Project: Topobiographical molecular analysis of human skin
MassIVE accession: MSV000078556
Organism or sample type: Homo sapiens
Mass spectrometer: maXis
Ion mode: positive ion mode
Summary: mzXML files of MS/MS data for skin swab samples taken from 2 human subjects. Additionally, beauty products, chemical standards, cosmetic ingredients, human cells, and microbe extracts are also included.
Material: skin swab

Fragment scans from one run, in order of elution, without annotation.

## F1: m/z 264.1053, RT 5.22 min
(232.076, 1000) (204.080, 331) (202.064, 194) (233.080, 182) (203.074, 141) (177.066, 133) (176.064, 129) (150.049, 95) (129.037, 87) (161.996, 87) (264.106, 87) (198.958, 84) (220.074, 84) (144.041, 80) (175.040, 80) (178.073, 80) (250.085, 80) (169.067, 76) (217.024, 76) (105.031, 72) (221.043, 72) (143.996, 65).

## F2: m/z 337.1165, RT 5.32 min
(256.932, 1000) (229.084, 897) (325.061, 793) (271.053, 724) (318.943, 724) (243.017, 690) (335.179, 621) (335.227, 448).

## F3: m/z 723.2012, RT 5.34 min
(513.123, 1000) (303.051, 584) (321.063, 523) (285.043, 364) (267.035, 358) (495.113, 287) (514.127, 240) (268.038, 127) (274.020, 118) (286.044, 113) (504.610, 107) (534.078, 102) (322.072, 96) (305.051, 94) (224.017, 91) (260.035, 91) (496.110, 80) (304.059, 77) (287.046, 74) (270.023, 72) (399.077, 69) (478.472, 69).

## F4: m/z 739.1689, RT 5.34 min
(510.075, 1000) (511.081, 703) (433.036, 556) (319.027, 238) (512.086, 181) (434.041, 154) (105.034, 133) (301.017, 114) (513.086, 86) (302.017, 72) (311.012, 62) (509.078, 46) (273.025, 41).

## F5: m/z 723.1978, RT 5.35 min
(303.052, 1000) (513.120, 971) (285.045, 583) (495.112, 525) (321.065, 397) (267.034, 355) (286.045, 260) (304.054, 260) (514.132, 182) (322.075, 153) (510.086, 153) (287.044, 141) (481.130, 141) (214.061, 103) (242.020, 103) (532.092, 103) (515.123, 99) (151.037, 95) (278.047, 95) (675.244, 95) (224.011, 91) (230.087, 91).

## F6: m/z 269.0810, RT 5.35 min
(229.085, 1000) (151.038, 303) (223.005, 284) (241.016, 235) (259.023, 220) (260.033, 220) (266.067, 182) (105.036, 159) (222.002, 148) (267.037, 148) (224.009, 121) (242.024, 110) (230.092, 99) (170.040, 91) (150.022, 83) (258.023, 83) (216.009, 80) (125.060, 76) (194.960, 76) (226.016, 72) (242.141, 72) (251.071, 64).

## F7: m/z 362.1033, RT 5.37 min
(229.086, 1000) (303.055, 224) (163.078, 222) (321.063, 213) (267.030, 193) (230.090, 190) (151.038, 165) (324.033, 132) (301.017, 98) (317.029, 98) (105.038, 77) (285.043, 63) (303.892, 56) (319.025, 56) (342.044, 56) (323.064, 48) (227.000, 44) (260.040, 44) (164.078, 42) (231.090, 42) (242.023, 42) (272.029, 42).

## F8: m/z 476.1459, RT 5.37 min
(229.086, 1000) (251.068, 662) (303.055, 310) (151.038, 209) (267.034, 201) (285.044, 198) (362.099, 179) (230.087, 161) (321.064, 118) (105.032, 95) (304.055, 73) (322.068, 54) (252.072, 43) (325.054, 43).

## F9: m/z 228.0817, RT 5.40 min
(151.039, 1000) (105.034, 235) (152.043, 125) (95.047, 50) (108.023, 50).

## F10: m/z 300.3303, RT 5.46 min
(239.235, 1000) (295.932, 1000) (133.978, 905) (212.236, 905) (275.259, 905) (257.245, 762).

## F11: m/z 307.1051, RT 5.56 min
(305.303, 1000) (304.300, 260) (213.239, 95) (91.053, 56) (212.239, 53).

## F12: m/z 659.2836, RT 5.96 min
(349.120, 1000) (350.122, 278) (351.120, 125).

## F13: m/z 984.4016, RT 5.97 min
(674.234, 1000) (675.236, 502) (676.237, 200) (672.246, 98) (677.244, 84) (673.246, 81) (541.123, 76) (659.203, 74) (517.130, 71) (401.105, 62) (135.042, 60) (161.102, 52) (333.147, 49) (383.086, 49) (355.077, 46) (542.133, 45) (442.182, 43) (678.236, 43) (646.201, 41) (679.245, 41).

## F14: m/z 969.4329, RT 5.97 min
(403.143, 1000) (677.272, 933) (385.132, 722) (659.272, 702) (367.123, 418) (349.112, 391) (678.284, 365) (969.422, 261) (404.145, 191) (386.136, 187) (660.282, 187) (350.111, 171) (659.770, 134) (661.268, 130) (405.166, 127) (662.773, 114) (662.260, 94) (679.296, 94) (650.086, 80) (109.092, 77) (132.090, 77) (371.143, 77).

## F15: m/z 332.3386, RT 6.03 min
(91.051, 1000) (119.087, 960) (290.309, 920) (215.839, 760) (212.223, 720) (149.061, 680) (240.266, 680).

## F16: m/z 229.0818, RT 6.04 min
(151.039, 1000) (105.035, 332) (163.941, 192) (108.020, 147) (152.043, 113) (197.087, 86) (186.046, 82) (137.014, 79) (145.932, 79) (161.969, 79) (204.964, 79) (182.964, 75) (190.015, 75) (111.076, 72) (118.944, 72) (158.078, 72) (164.948, 72) (195.002, 72) (95.050, 68) (114.968, 65) (119.979, 65) (187.069, 65).

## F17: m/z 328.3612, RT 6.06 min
(285.282, 1000) (240.271, 931) (303.288, 613) (229.084, 568) (286.275, 545) (209.185, 522) (126.885, 500) (326.242, 500) (171.948, 477) (263.080, 477) (264.889, 477) (267.256, 454) (326.209, 454) (309.114, 432).

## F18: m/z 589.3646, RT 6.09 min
(307.093, 1000) (586.806, 1000) (285.828, 961) (168.106, 923) (146.057, 808) (330.402, 808) (586.845, 769) (271.184, 730) (321.101, 730) (435.835, 730) (333.158, 615).

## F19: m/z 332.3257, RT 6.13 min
(240.269, 1000) (91.054, 322) (241.271, 310) (149.061, 65) (242.277, 60).

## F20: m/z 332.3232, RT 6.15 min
(240.268, 1000) (241.272, 153) (91.054, 128) (149.058, 94) (264.928, 50) (307.107, 50) (308.244, 44) (325.674, 44) (294.873, 43) (308.953, 41).

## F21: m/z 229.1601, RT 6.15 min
(151.039, 1000) (105.036, 376) (163.940, 188) (95.054, 177) (113.039, 133) (108.017, 122) (164.943, 116) (205.971, 116) (141.956, 110) (106.034, 105) (123.040, 105) (139.055, 105) (181.955, 94) (186.958, 94).

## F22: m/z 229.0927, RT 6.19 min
(151.040, 1000) (105.033, 337) (152.047, 207) (95.047, 141) (186.956, 136) (108.023, 130) (147.963, 125) (156.968, 125) (101.969, 120) (125.957, 120) (146.967, 114) (204.967, 114) (136.020, 109) (143.994, 109) (165.068, 109) (141.973, 103) (163.938, 103).

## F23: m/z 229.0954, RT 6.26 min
(151.037, 1000) (105.035, 347) (163.940, 327) (152.045, 178) (151.186, 129) (136.013, 124) (178.002, 124) (108.022, 119) (227.072, 119) (109.024, 109) (186.959, 109) (76.960, 104) (140.061, 104) (145.931, 104) (123.045, 94).

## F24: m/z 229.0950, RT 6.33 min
(151.038, 1000) (186.955, 337) (105.034, 326) (145.929, 315) (163.939, 223) (152.043, 207) (95.056, 136) (113.964, 130) (158.964, 125) (199.202, 120) (184.053, 114) (208.909, 114) (147.003, 109) (124.955, 103) (108.020, 87).

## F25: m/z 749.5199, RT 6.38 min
(749.516, 1000) (221.137, 129) (741.002, 129) (155.098, 106) (245.189, 82) (659.866, 82) (685.243, 82) (713.284, 82) (133.087, 78) (313.977, 78) (353.222, 78) (476.296, 78) (525.622, 78) (332.132, 74) (659.350, 74) (718.359, 74) (747.331, 59).

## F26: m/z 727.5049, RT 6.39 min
(727.504, 1000) (327.158, 114) (711.952, 106) (167.172, 102) (375.099, 102) (117.091, 97) (669.441, 97) (486.745, 93) (715.893, 93) (133.085, 89) (377.213, 89) (566.929, 89) (644.286, 89) (723.168, 89) (169.201, 85) (333.202, 81) (470.953, 81) (724.933, 81) (718.994, 72) (724.521, 55).

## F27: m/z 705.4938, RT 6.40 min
(705.488, 1000) (133.085, 103) (697.471, 81) (333.188, 69) (230.163, 60) (351.207, 58) (702.519, 58) (667.672, 56) (177.115, 54) (320.884, 51) (421.813, 51) (289.162, 49) (310.128, 47) (221.147, 45) (692.521, 45) (394.326, 43) (415.256, 43) (419.220, 43) (509.232, 43) (562.091, 43) (702.980, 43).

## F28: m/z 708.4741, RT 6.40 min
(705.485, 1000) (705.991, 566) (708.464, 314) (706.493, 194) (133.086, 114) (89.059, 73) (706.569, 73) (265.170, 70) (283.169, 70) (389.913, 67) (232.130, 62) (301.285, 62) (706.075, 62) (169.189, 59) (170.201, 59) (243.135, 59) (333.191, 59) (706.212, 59) (399.268, 56) (463.779, 56) (615.688, 56) (693.736, 56).

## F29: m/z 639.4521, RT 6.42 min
(639.444, 1000) (133.086, 171) (633.410, 165) (630.928, 147) (333.139, 128) (363.317, 92) (380.299, 83) (169.201, 80) (102.070, 73) (631.429, 73) (406.262, 70) (415.252, 70) (285.919, 67) (166.088, 64) (178.116, 64) (247.876, 64) (135.041, 61) (331.183, 61) (161.117, 58) (337.098, 58) (354.759, 58) (486.551, 58).

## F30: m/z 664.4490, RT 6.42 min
(661.459, 1000) (664.442, 632) (661.957, 339) (662.462, 325) (177.114, 136) (333.146, 132) (653.451, 114) (652.945, 111) (124.081, 100) (134.093, 93) (155.100, 89) (539.352, 89) (607.340, 89) (133.085, 86) (166.091, 86) (661.102, 86) (144.082, 82) (257.273, 82) (428.256, 82) (485.280, 82) (572.318, 82) (654.936, 82).

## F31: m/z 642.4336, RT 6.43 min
(642.431, 1000) (639.445, 840) (639.949, 582) (640.448, 407) (133.086, 305) (333.146, 273) (633.909, 160) (334.149, 142) (631.445, 131) (89.061, 113) (124.084, 109) (153.081, 109) (336.253, 109) (639.766, 109) (516.838, 98) (629.743, 98) (145.081, 95) (265.164, 91) (272.203, 91) (462.080, 87) (517.095, 87) (627.027, 84).

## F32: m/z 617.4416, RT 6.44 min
(617.437, 1000) (608.918, 115) (609.420, 103) (177.111, 87) (133.089, 80) (609.925, 74) (175.096, 72) (584.578, 58) (117.089, 56) (232.124, 56) (307.091, 56) (577.223, 54) (578.198, 52) (146.093, 49) (328.753, 49) (342.204, 49) (559.398, 49) (575.858, 49) (157.087, 47) (401.122, 47) (157.015, 45) (266.130, 45).

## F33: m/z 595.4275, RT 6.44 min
(595.422, 1000) (586.908, 302) (133.086, 183) (589.406, 140) (177.112, 116) (587.412, 110) (377.209, 105) (169.198, 93) (131.071, 73) (445.824, 73) (587.317, 73) (164.065, 70) (263.090, 70) (328.854, 70) (494.800, 67) (587.914, 67) (588.401, 67) (589.863, 67) (392.677, 64) (219.123, 61) (333.189, 61) (521.899, 61).

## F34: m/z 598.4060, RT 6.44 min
(595.926, 1000) (598.403, 899) (595.421, 784) (596.426, 399) (133.082, 263) (298.166, 182) (586.914, 157) (301.278, 148) (589.393, 148) (596.694, 136) (587.404, 127) (316.720, 119) (589.899, 114) (111.069, 110) (111.124, 110) (595.310, 110) (211.122, 106) (163.057, 102) (319.298, 102) (503.158, 102) (102.066, 97) (117.092, 97).

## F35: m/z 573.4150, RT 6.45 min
(573.408, 1000) (565.401, 140) (133.085, 133) (565.895, 113) (564.901, 100) (567.381, 66) (333.182, 62) (289.167, 51) (570.447, 46) (111.072, 43) (124.079, 40) (177.111, 40) (277.162, 40) (358.265, 39) (530.519, 39) (539.497, 39) (131.071, 37) (452.071, 37) (530.441, 37) (287.170, 35) (452.743, 35) (541.492, 35).

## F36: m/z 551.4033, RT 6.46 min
(551.396, 1000) (543.380, 294) (542.880, 219) (545.364, 144) (133.085, 141) (529.000, 104) (543.888, 95) (296.689, 84) (534.377, 78) (424.320, 75) (124.082, 72) (139.053, 69) (289.162, 69) (528.002, 66) (379.796, 63) (485.307, 63) (254.148, 61) (334.150, 61) (448.969, 61) (102.070, 58) (113.065, 58) (341.223, 58).

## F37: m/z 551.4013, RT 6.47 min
(542.878, 1000) (543.384, 782) (133.087, 482) (458.783, 336) (546.367, 245) (124.081, 236) (334.178, 236) (512.828, 236) (284.147, 227) (164.106, 218) (512.625, 209) (395.713, 200) (402.309, 200) (531.999, 191) (184.884, 182) (272.965, 182) (347.798, 182) (422.814, 182) (437.318, 182) (473.930, 182) (510.013, 182) (545.873, 182).

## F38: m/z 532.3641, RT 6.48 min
(529.885, 1000) (529.384, 818) (520.866, 691) (532.360, 524) (521.367, 353) (133.088, 323) (530.385, 309) (523.353, 226) (439.241, 216) (523.845, 191) (117.093, 186) (213.224, 162) (437.267, 142) (524.844, 142) (199.135, 137) (232.133, 137) (511.019, 132) (521.881, 132) (301.275, 127) (350.198, 127) (429.330, 127) (144.070, 123).

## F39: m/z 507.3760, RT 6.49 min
(498.860, 1000) (499.357, 484) (501.335, 453) (499.860, 249) (502.341, 196) (177.109, 187) (501.833, 182) (425.229, 138) (402.297, 116) (449.243, 116) (295.679, 111) (333.200, 107) (239.146, 102) (338.232, 102) (89.058, 98) (159.002, 98) (257.247, 98) (262.133, 98) (317.715, 98) (449.799, 98) (481.268, 98) (500.332, 98).

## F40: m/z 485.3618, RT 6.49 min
(485.356, 1000) (476.839, 572) (477.341, 451) (479.319, 270) (477.840, 164) (254.143, 155) (479.822, 151) (133.083, 138) (480.821, 125) (257.255, 102) (210.112, 86) (461.273, 86) (244.153, 82) (432.798, 79) (452.176, 79) (169.198, 76) (287.177, 76) (308.757, 76) (360.270, 76) (387.854, 76) (191.941, 72) (200.966, 72).

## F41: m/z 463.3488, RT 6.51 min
(454.829, 1000) (463.342, 785) (455.334, 766) (457.306, 648) (457.804, 324) (433.297, 160) (102.068, 152) (424.294, 152) (333.191, 148) (182.035, 113) (362.230, 113) (170.032, 102) (249.149, 102) (257.243, 102) (299.073, 102) (371.231, 102) (435.291, 102) (135.045, 98) (161.031, 98) (353.210, 98) (373.715, 98) (402.792, 98).

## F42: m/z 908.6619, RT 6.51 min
(908.651, 1000) (506.265, 214) (237.024, 131) (891.614, 123) (292.070, 99) (128.951, 95) (218.985, 95) (283.085, 91) (425.373, 91) (707.412, 91) (169.970, 87) (603.290, 87) (865.535, 87) (158.999, 83) (201.011, 79) (202.961, 79) (501.269, 79) (623.155, 79) (893.678, 79) (227.201, 75) (236.990, 75) (300.220, 75).

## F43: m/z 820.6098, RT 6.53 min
(820.598, 1000) (803.568, 87) (804.568, 76) (117.087, 46) (265.167, 42) (618.960, 37) (445.761, 30) (416.310, 28) (131.073, 27) (177.109, 27) (223.150, 27) (397.245, 27) (257.249, 24) (364.751, 24) (432.210, 24) (619.954, 24) (621.820, 24) (751.437, 24) (818.521, 24) (345.296, 23) (484.799, 23) (618.503, 23).

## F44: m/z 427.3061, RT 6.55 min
(427.304, 1000) (268.157, 80) (399.253, 72) (188.106, 70) (155.098, 64) (109.030, 59) (298.122, 57) (191.044, 54) (215.077, 52) (373.195, 52) (145.052, 49) (313.885, 49) (318.123, 49) (350.227, 49) (405.221, 49) (425.273, 49) (425.169, 44) (424.774, 36).

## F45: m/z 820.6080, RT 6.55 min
(820.600, 1000) (803.565, 164) (117.089, 89) (361.913, 75) (540.682, 75) (280.159, 72) (732.338, 68) (669.311, 65) (133.088, 51).

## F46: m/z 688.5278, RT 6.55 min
(688.521, 1000) (671.494, 214) (265.168, 100) (672.500, 97) (133.087, 86) (284.063, 72) (503.287, 72) (131.069, 67) (223.144, 67) (569.753, 67) (286.962, 64) (221.865, 61) (257.243, 58) (309.194, 58) (625.285, 58) (213.215, 56) (105.036, 53) (147.013, 53) (243.045, 53) (362.916, 53) (462.298, 53) (177.110, 50).

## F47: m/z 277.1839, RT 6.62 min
(135.044, 1000) (153.055, 437) (136.048, 207) (154.057, 93) (125.132, 91) (92.026, 64).

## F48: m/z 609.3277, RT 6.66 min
(333.147, 1000) (334.147, 444) (337.105, 165) (297.238, 102) (298.245, 96) (563.770, 75) (595.468, 69) (519.354, 66) (542.329, 66) (325.113, 63) (507.752, 63) (552.287, 63) (396.813, 60) (476.291, 60) (578.862, 60) (303.993, 57) (393.193, 57) (483.289, 57) (299.165, 54) (338.106, 48) (335.148, 45) (433.353, 45).

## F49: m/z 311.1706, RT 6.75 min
(135.044, 1000) (161.096, 523) (136.043, 168) (162.101, 161) (177.053, 140) (125.060, 90) (131.082, 86) (146.916, 86) (292.104, 79) (112.124, 75) (118.078, 75) (309.218, 75) (107.046, 72) (176.900, 72) (280.842, 72) (139.148, 65) (105.071, 61) (151.109, 61) (309.125, 61).

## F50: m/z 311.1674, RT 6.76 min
(135.044, 1000) (311.163, 967) (161.096, 317) (162.106, 116) (146.072, 96) (118.076, 92) (103.058, 63) (309.128, 59) (136.047, 57) (231.900, 55) (244.961, 55) (277.983, 55) (219.936, 53) (254.947, 50) (269.282, 50) (165.883, 46) (293.032, 46) (256.097, 44) (133.102, 42) (309.181, 42).

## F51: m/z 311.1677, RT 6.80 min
(135.044, 1000) (161.097, 735) (311.164, 670) (177.057, 90) (255.099, 83) (139.119, 73) (91.056, 68) (163.099, 65) (133.100, 62) (162.097, 62) (277.975, 62) (147.114, 60) (93.033, 57) (118.081, 57) (125.060, 57) (146.075, 57) (148.078, 57) (159.968, 55) (268.047, 52) (105.069, 50) (150.073, 50) (162.138, 50).

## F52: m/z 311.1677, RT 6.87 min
(135.044, 1000) (311.165, 691) (161.097, 384) (162.100, 133) (177.057, 117) (105.069, 108) (131.085, 95) (136.050, 89) (309.131, 85) (180.061, 68) (107.051, 66) (146.071, 61) (118.080, 53) (179.070, 53) (105.029, 51) (91.052, 49) (250.938, 49) (165.167, 44) (255.109, 42).

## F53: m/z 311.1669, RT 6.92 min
(311.165, 1000) (135.045, 919) (161.096, 529) (146.075, 156) (309.186, 155) (136.047, 143) (162.102, 128) (105.072, 83) (177.052, 70) (235.108, 67) (179.037, 64) (203.105, 57) (253.120, 55) (118.076, 54) (309.132, 49) (107.055, 46) (285.042, 40) (133.100, 37) (293.166, 37).

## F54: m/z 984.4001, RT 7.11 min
(674.234, 1000) (675.237, 436) (677.240, 140) (672.237, 99) (676.242, 91) (678.242, 41).

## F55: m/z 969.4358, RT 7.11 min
(403.141, 1000) (385.134, 988) (677.280, 940) (659.269, 934) (367.121, 702) (678.278, 533) (349.112, 491) (660.269, 443) (333.151, 220) (368.124, 202) (386.136, 166) (404.150, 166) (969.427, 166) (350.117, 160) (659.780, 142) (679.280, 142) (662.271, 120) (814.350, 117) (388.142, 105) (645.288, 105) (663.283, 102) (660.768, 93).

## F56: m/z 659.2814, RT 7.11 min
(349.120, 1000) (177.114, 360) (133.086, 201) (102.066, 153) (350.123, 153) (221.142, 146) (188.097, 134) (155.097, 131) (397.249, 127) (351.257, 115) (190.125, 111) (349.168, 111) (276.164, 99) (352.262, 99) (370.115, 96) (403.143, 92) (212.128, 89) (235.865, 89) (376.213, 89) (473.290, 89) (124.082, 86) (311.165, 86).

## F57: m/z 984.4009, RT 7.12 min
(674.234, 1000) (675.235, 462) (677.240, 168) (676.242, 122) (678.242, 79) (672.236, 72) (673.239, 47) (679.241, 42).

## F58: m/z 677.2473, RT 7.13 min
(677.240, 1000) (675.240, 493) (135.044, 291) (674.233, 245) (401.105, 219) (161.096, 157) (250.982, 128) (221.046, 108) (404.157, 108) (403.139, 100) (295.048, 97) (259.027, 88) (279.037, 85) (385.133, 85) (235.819, 80) (502.053, 80) (251.002, 77) (320.187, 74) (383.147, 74) (189.021, 68) (252.987, 68) (255.011, 68).

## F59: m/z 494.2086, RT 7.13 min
(135.045, 1000) (311.164, 528) (339.123, 459) (161.098, 377) (340.121, 295) (367.092, 219) (386.105, 212) (400.091, 212) (326.047, 206) (289.041, 171) (194.034, 164) (401.112, 164) (477.108, 164) (265.171, 158) (338.075, 158) (344.075, 158) (191.043, 151) (240.045, 151) (246.242, 151) (348.152, 151) (293.053, 144) (326.127, 144).

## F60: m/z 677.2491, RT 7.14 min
(674.234, 1000) (675.240, 907) (135.043, 477) (401.106, 302) (133.062, 291) (277.039, 227) (325.040, 215) (204.991, 209) (365.138, 209) (146.071, 203) (385.140, 198) (249.045, 192) (402.111, 192) (295.060, 186) (659.191, 180) (383.086, 169) (659.242, 169) (136.045, 163) (658.207, 157) (252.973, 151) (161.096, 145) (452.037, 145).
